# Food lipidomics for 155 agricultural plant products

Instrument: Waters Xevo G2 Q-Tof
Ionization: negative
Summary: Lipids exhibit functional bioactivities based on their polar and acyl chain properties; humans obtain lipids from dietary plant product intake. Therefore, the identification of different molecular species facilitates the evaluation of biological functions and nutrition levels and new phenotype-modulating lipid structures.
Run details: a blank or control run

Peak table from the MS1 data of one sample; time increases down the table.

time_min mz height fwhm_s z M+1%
1.76 164.838 2.8e2 3 - -
1.76 339.200 2.4e2 2 - -
1.77 137.034 1.5e2 2 - -
1.79 597.311 3.4e2 3 - -
1.80 137.015 3.2e2 4 - -
1.81 622.337 3.2e2 3 - -
1.82 210.952 2.1e2 4 - -
1.83 320.717 3.5e2 4 - -
1.84 164.834 2.2e2 2 - -
1.84 695.456 1.2e2 1 - -
1.84 134.869 1.8e2 5 - -
1.84 253.002 1.0e2 3 - -
1.85 136.859 1.0e2 1 - -
1.85 146.877 2.0e2 1 - -
1.85 669.453 1.4e2 2 - -
1.86 106.040 1.7e2 3 - -
1.86 322.715 2.4e2 3 - -
1.86 170.884 2.2e2 6 - -
1.86 214.880 2.1e2 5 - -
1.86 158.045 2.0e2 1 - -
1.87 142.878 1.8e2 2 - -
1.87 693.457 2.2e2 2 - -
1.87 174.958 2.2e2 3 - -
1.88 168.886 3.2e2 2 - -
1.88 136.863 1.2e2 1 - -
1.89 219.844 2.8e2 3 - -
1.89 143.865 2.9e2 2 - -
1.89 170.884 2.2e2 6 - -
1.90 210.951 2.8e2 1 - -
1.90 107.024 2.0e2 2 - -
1.90 127.052 1.1e2 2 - -
1.90 182.838 9.9e1 2 - -
1.90 144.885 1.3e2 2 - -
1.92 134.864 3.0e2 2 - -
1.92 195.903 1.1e2 1 - -
1.93 142.878 2.2e2 2 - -
1.93 167.877 2.0e2 2 - -
1.94 144.881 2.0e2 1 - -
1.94 168.890 1.8e2 3 - -
1.96 322.718 3.9e2 3 - -
1.96 320.715 3.6e2 1 - -
1.96 142.881 1.8e2 3 - -
1.98 168.887 3.4e2 3 - -
1.98 102.949 2.0e2 1 - -
1.98 206.973 1.6e2 2 - -
1.98 137.015 8.8e1 2 - -
1.98 214.879 3.4e2 2 - -
1.98 324.712 1.9e2 2 - -
1.98 184.951 1.2e2 2 - -
1.99 146.939 3.6e2 1 - -
1.99 341.054 1.1e2 2 - -
1.99 137.007 1.7e2 1 - -
1.99 180.923 3.0e2 7 - -
1.99 252.994 1.6e2 1 - -
2.00 210.948 3.7e2 4 - -
2.00 197.813 2.2e2 1 - -
2.00 263.890 1.4e2 2 - -
2.00 320.718 2.7e2 2 - -
2.00 322.720 2.6e2 2 - -
2.00 127.049 1.2e2 3 - -
2.00 184.921 8.9e1 3 - -
2.02 143.868 2.5e2 4 - -
2.02 148.052 1.4e2 2 - -
2.03 320.719 3.7e2 1 - -
2.03 324.707 1.1e2 1 - -
2.03 134.865 2.5e2 5 - -
2.04 182.924 2.6e2 2 - -
2.04 485.291 1.3e2 2 - -
2.04 143.863 2.2e2 1 - -
2.04 126.884 1.2e2 2 - -
2.04 497.282 1.0e2 1 - -
2.04 695.468 9.1e1 2 - -
2.05 132.868 2.9e2 3 - -
2.05 167.879 1.3e2 2 - -
2.05 182.839 1.2e2 3 - -
2.06 142.877 9.9e1 2 - -
2.06 137.008 2.0e2 2 - -
2.06 110.040 1.0e2 5 - -
2.06 143.866 3.4e2 3 - -
2.06 219.847 2.8e2 3 - -
2.06 479.279 2.3e2 3 - -
2.07 144.881 1.8e2 5 - -
2.07 320.721 1.6e2 2 - -
2.07 263.891 9.6e1 3 - -
2.08 671.447 3.1e2 1 - -
2.08 214.877 1.8e2 2 - -
2.08 136.865 1.1e2 1 - -
2.09 180.926 3.7e2 3 - -
2.09 322.717 3.4e2 1 - -
2.09 324.718 1.6e2 5 - -
2.09 696.481 2.7e2 2 - -
2.09 170.885 8.9e1 3 - -
2.09 210.945 2.8e2 2 - -
2.09 102.948 1.4e2 2 - -
2.09 134.034 1.3e2 4 - -
2.10 341.048 1.5e2 3 - -
2.11 252.992 2.2e2 3 - -
2.11 168.883 3.3e2 1 - -
2.12 143.869 2.4e2 3 - -
2.12 123.902 2.2e2 2 - -
2.12 197.806 1.9e2 2 - -
2.12 206.977 1.4e2 4 - -
2.12 322.721 2.8e2 2 - -
2.12 671.476 1.4e2 2 - -
2.12 126.882 1.1e2 2 - -
2.13 182.925 3.0e2 2 - -
2.13 146.940 1.3e2 6 - -
2.13 206.971 8.6e1 3 - -
2.13 142.886 1.4e2 7 - -
2.14 164.837 1.9e2 7 - -
2.14 148.052 1.8e2 2 - -
2.14 109.038 3.9e2 3 - -
2.14 132.868 2.0e2 3 - -
2.14 137.012 1.3e2 3 - -
2.14 210.894 9.8e1 1 - -
2.14 216.875 8.5e1 2 - -
2.15 770.315 2.4e2 4 - -
2.17 624.386 2.8e2 3 - -
2.17 1166.693 1.1e2 3 - -
2.19 628.359 1.1e2 4 - -
2.19 678.354 1.6e2 4 - -
2.20 134.865 3.6e2 4 - -
2.21 124.049 1.6e2 2 - -
2.21 143.866 2.8e2 1 - -
2.21 697.473 1.7e2 3 - -
2.21 756.291 1.5e2 2 - -
2.21 1175.735 1.1e2 2 - -
2.22 551.355 2.9e2 3 - -
2.22 206.972 1.9e2 2 - -
2.22 320.711 9.2e1 4 - -
2.22 550.339 3.8e2 1 - -
2.22 602.350 3.4e2 2 - -
2.22 180.921 3.9e2 2 - -
2.22 695.463 2.8e2 1 - -
2.22 194.081 1.6e2 1 - -
2.23 322.715 2.4e2 2 - -
2.23 341.051 1.8e2 2 - -
2.23 102.948 1.2e2 3 - -
2.23 107.025 1.1e2 1 - -
2.23 127.053 1.1e2 2 - -
2.24 146.939 2.6e2 2 - -
2.24 136.862 1.4e2 1 - -
2.24 648.399 9.7e1 1 - -
2.24 189.858 3.7e2 3 - -
2.24 182.838 1.6e2 2 - -
2.24 219.844 2.5e2 2 - -
2.25 662.341 2.6e2 1 - -
2.25 320.717 2.4e2 2 - -
2.25 191.860 1.6e2 2 - -
2.26 180.924 3.7e2 4 - -
2.26 197.811 1.2e2 3 - -
2.26 168.887 3.9e2 1 - -
2.27 174.959 1.5e2 1 - -
2.27 182.830 2.7e2 1 - -
2.27 166.908 1.1e2 2 - -
2.28 695.478 2.5e2 2 - -
2.28 136.865 1.4e2 1 - -
2.28 203.939 1.6e2 3 - -
2.28 672.477 1.2e2 2 - -
2.29 144.879 2.8e2 2 - -
2.29 142.888 1.3e2 2 - -
2.29 168.890 3.2e2 1 - -
2.29 137.012 2.4e2 1 - -
2.29 142.879 1.3e2 3 - -
2.29 102.948 1.3e2 1 - -
2.29 671.459 2.2e2 2 - -
2.30 144.883 2.4e2 5 - -
2.30 164.837 2.2e2 4 - -
2.30 600.353 9.4e1 2 - -
2.31 143.867 3.7e2 2 - -
2.31 146.938 2.3e2 1 - -
2.31 170.884 1.7e2 3 - -
2.32 182.842 1.7e2 2 - -
2.32 696.453 1.7e2 2 - -
2.32 144.879 1.9e2 2 - -
2.32 107.025 1.5e2 2 - -
2.33 221.845 2.2e2 2 - -
2.33 142.880 1.2e2 2 - -
2.34 143.866 2.3e2 1 - -
2.34 132.872 1.4e2 2 - -
2.34 130.040 1.1e2 2 - -
2.35 124.051 1.1e2 2 - -
2.36 324.711 1.6e2 1 - -
2.36 180.922 3.4e2 2 - -
2.37 320.725 2.2e2 1 - -
2.37 195.904 9.9e1 1 - -
2.37 152.895 9.9e1 1 - -
2.37 214.882 2.3e2 2 - -
2.37 182.918 1.3e2 4 - -
2.38 132.865 2.6e2 2 - -
2.38 186.860 1.1e2 2 - -
2.38 693.442 2.6e2 1 - -
2.38 106.041 9.6e1 2 - -
2.39 322.712 3.9e2 4 - -
2.39 141.865 3.4e2 2 - -
2.39 611.375 2.9e2 2 - -
2.39 143.866 2.3e2 1 - -
2.39 138.019 1.3e2 2 - -
2.39 137.008 3.8e2 1 - -
2.39 182.839 2.3e2 5 - -
2.39 142.884 2.1e2 4 - -
2.40 168.892 3.9e2 2 - -
2.40 123.055 1.4e2 1 - -
2.40 124.053 8.7e1 2 - -
2.41 320.715 2.4e2 2 - -
2.41 180.925 2.4e2 2 - -
2.41 219.844 2.2e2 2 - -
2.41 132.871 2.4e2 2 - -
2.42 182.923 3.3e2 2 - -
2.42 695.460 2.8e2 3 - -
2.42 671.462 2.8e2 6 - -
2.42 144.880 2.2e2 4 - -
2.42 214.879 2.0e2 4 - -
2.42 194.085 1.9e2 3 - -
2.42 197.807 1.7e2 4 - -
2.43 134.038 2.2e2 2 - -
2.43 146.939 1.5e2 2 - -
2.43 125.872 9.5e1 3 - -
2.44 109.037 3.6e2 1 - -
2.44 276.738 2.3e2 1 - -
2.45 694.448 1.3e2 2 - -
2.45 148.052 1.4e2 2 - -
2.46 180.919 2.4e2 5 - -
2.46 320.712 2.8e2 1 - -
2.46 143.868 2.6e2 4 - -
2.46 182.831 1.1e2 2 - -
2.47 195.813 1.9e2 2 - -
2.47 136.862 1.5e2 1 - -
2.48 144.885 1.4e2 2 - -
2.48 142.881 1.3e2 2 - -
2.48 143.864 3.0e2 3 - -
2.48 106.039 1.6e2 3 - -
2.49 182.920 2.4e2 4 - -
2.49 102.948 1.7e2 1 - -
2.50 322.706 2.1e2 2 - -
2.50 695.457 2.1e2 2 - -
2.50 324.711 1.5e2 3 - -
2.50 320.714 3.6e2 2 - -
2.50 180.925 4.0e2 4 - -
2.51 669.453 1.5e2 2 - -
2.51 252.993 1.4e2 2 - -
2.52 141.869 4.0e2 3 - -
2.52 221.842 2.4e2 5 - -
2.52 168.893 2.1e2 2 - -
2.52 191.855 1.8e2 2 - -
2.52 107.028 8.8e1 2 - -
2.52 166.911 1.4e2 2 - -
2.53 174.956 2.0e2 3 - -
2.53 210.947 1.7e2 1 - -
2.53 122.891 1.5e2 2 - -
2.53 219.848 3.3e2 2 - -
2.53 144.880 2.2e2 1 - -
2.54 672.458 3.0e2 3 - -
2.55 106.041 1.6e2 2 - -
2.55 134.035 9.2e1 2 - -
2.56 174.958 8.8e1 2 - -
2.56 671.461 2.8e2 3 - -
2.56 134.868 2.1e2 2 - -
2.56 120.054 1.6e2 4 - -
2.57 255.824 1.2e2 2 - -
2.57 611.378 9.5e1 2 - -
2.58 168.884 2.5e2 3 - -
2.58 142.883 1.8e2 2 - -
2.58 210.949 2.2e2 3 - -
2.58 693.443 1.8e2 2 - -
2.59 143.863 2.0e2 2 - -
2.60 195.807 2.1e2 2 - -
2.60 672.458 1.4e2 1 - -
2.60 182.927 1.4e2 1 - -
2.60 170.883 1.7e2 3 - -
2.60 109.035 1.6e2 2 - -
2.61 221.833 2.1e2 2 - -
2.62 672.473 2.7e2 2 - -
2.62 695.469 2.5e2 3 - -
2.62 188.857 1.2e2 2 - -
2.62 144.884 2.3e2 5 - -
2.62 693.447 1.7e2 1 - -
2.62 279.856 1.5e2 1 - -
2.62 137.008 1.8e2 3 - -
2.63 174.960 9.8e1 1 - -
2.63 134.866 1.8e2 5 - -
2.63 199.804 1.7e2 2 - -
2.64 122.892 1.2e2 3 - -
2.65 143.867 2.3e2 1 - -
2.65 146.938 9.7e1 1 - -
2.65 164.835 1.7e2 3 - -
2.66 132.869 1.8e2 3 - -
2.66 197.814 2.4e2 3 - -
2.66 102.947 1.9e2 2 - -
2.67 671.460 3.5e2 3 - -
2.67 168.889 3.8e2 3 - -
2.67 180.925 3.4e2 2 - -
2.67 324.713 2.9e2 2 - -
2.67 182.911 1.6e2 2 - -
2.68 695.457 2.4e2 1 - -
2.68 142.879 1.2e2 2 - -
2.68 186.854 2.6e2 2 - -
2.69 137.012 1.3e2 2 - -
2.69 113.000 1.6e2 1 - -
2.70 199.803 1.7e2 2 - -
2.70 168.903 9.6e1 2 - -
2.70 123.055 1.3e2 2 - -
2.70 195.809 3.5e2 2 - -
2.70 143.863 2.2e2 3 - -
2.70 318.713 1.3e2 2 - -
2.72 221.839 3.6e2 1 - -
2.72 134.867 1.4e2 2 - -
2.72 199.799 2.8e2 2 - -
2.72 106.042 1.4e2 1 - -
2.73 194.081 1.3e2 4 - -
2.73 142.879 1.6e2 2 - -
2.74 102.946 9.3e1 4 - -
2.74 697.488 1.4e2 2 - -
2.74 143.867 1.4e2 1 - -
2.75 144.879 2.5e2 3 - -
2.75 214.874 2.1e2 2 - -
2.75 322.711 2.6e2 8 - -
2.75 255.826 1.7e2 3 - -
2.75 669.457 1.5e2 2 - -
2.76 322.718 3.7e2 3 - -
2.79 694.456 3.1e2 1 - -
2.79 143.862 2.7e2 3 - -
2.79 168.890 2.5e2 4 - -
2.79 106.041 1.6e2 1 - -
2.79 320.715 2.8e2 2 - -
2.79 164.836 2.3e2 3 - -
2.79 123.052 1.4e2 2 - -
2.80 671.467 3.5e2 2 - -
2.81 219.845 3.9e2 6 - -
2.81 123.059 1.3e2 2 - -
2.82 255.824 2.1e2 2 - -
2.82 257.823 1.8e2 1 - -
2.82 106.045 1.5e2 2 - -
2.82 195.812 3.6e2 5 - -
2.82 672.473 2.8e2 3 1 32
2.82 168.987 1.2e2 1 - -
2.83 141.871 3.1e2 3 - -
2.83 298.997 1.2e2 1 - -
2.83 322.717 3.8e2 2 - -
2.83 168.888 2.7e2 3 - -
2.83 186.854 2.5e2 2 - -
2.83 144.879 2.5e2 2 - -
2.83 137.008 2.3e2 2 - -
2.83 691.426 2.2e2 2 - -
2.83 174.959 1.8e2 3 - -
2.84 143.867 1.9e2 2 - -
2.84 182.836 1.0e2 2 - -
2.84 324.722 1.4e2 3 - -
2.86 322.712 3.4e2 3 - -
2.86 142.880 3.2e2 2 - -
2.86 199.808 2.8e2 2 - -
2.86 134.868 2.4e2 2 - -
2.86 106.039 2.3e2 2 - -
2.86 124.052 2.0e2 5 - -
2.86 182.832 1.4e2 2 - -
2.87 255.825 2.8e2 1 - -
2.87 697.481 1.8e2 1 - -
2.88 221.842 3.2e2 7 - -
2.88 132.871 2.4e2 3 - -
2.89 671.457 3.5e2 2 - -
2.89 255.233 3.5e2 3 - -
2.89 124.052 2.0e2 5 - -
2.89 696.458 1.5e2 2 - -
2.89 318.721 9.0e1 1 - -
2.90 169.877 1.9e2 3 - -
2.90 320.716 3.3e2 2 - -
2.90 148.048 2.7e2 1 - -
2.90 144.885 1.9e2 2 - -
2.91 137.008 2.1e2 2 - -
2.91 261.894 2.7e2 3 - -
2.91 144.882 1.2e2 3 - -
2.91 195.813 3.1e2 1 - -
2.91 214.877 2.1e2 2 - -
2.91 694.449 1.1e2 2 - -
2.92 255.819 2.6e2 3 - -
2.92 170.884 1.3e2 2 - -
2.93 141.870 4.0e2 1 - -
2.93 145.861 3.4e2 2 - -
2.93 693.449 1.9e2 1 - -
2.93 136.860 1.8e2 2 - -
2.93 134.038 1.7e2 4 - -
2.93 148.053 8.9e1 2 - -
2.94 106.041 1.8e2 1 - -
2.94 669.446 3.6e2 1 - -
2.94 134.868 3.0e2 1 - -
2.94 123.053 1.2e2 2 - -
2.94 695.465 3.8e2 6 - -
2.94 186.857 3.0e2 2 - -
2.95 199.804 2.6e2 1 - -
2.95 182.917 1.5e2 1 - -
2.96 182.836 1.1e2 4 - -
2.96 122.035 1.7e2 3 - -
2.96 144.878 2.9e2 4 - -
2.97 693.447 3.0e2 1 - -
2.98 255.826 2.1e2 3 - -
2.98 142.883 1.7e2 3 - -
2.98 121.039 1.2e2 2 - -
2.99 195.809 3.8e2 3 - -
2.99 261.895 3.1e2 2 - -
3.00 199.804 3.0e2 1 - -
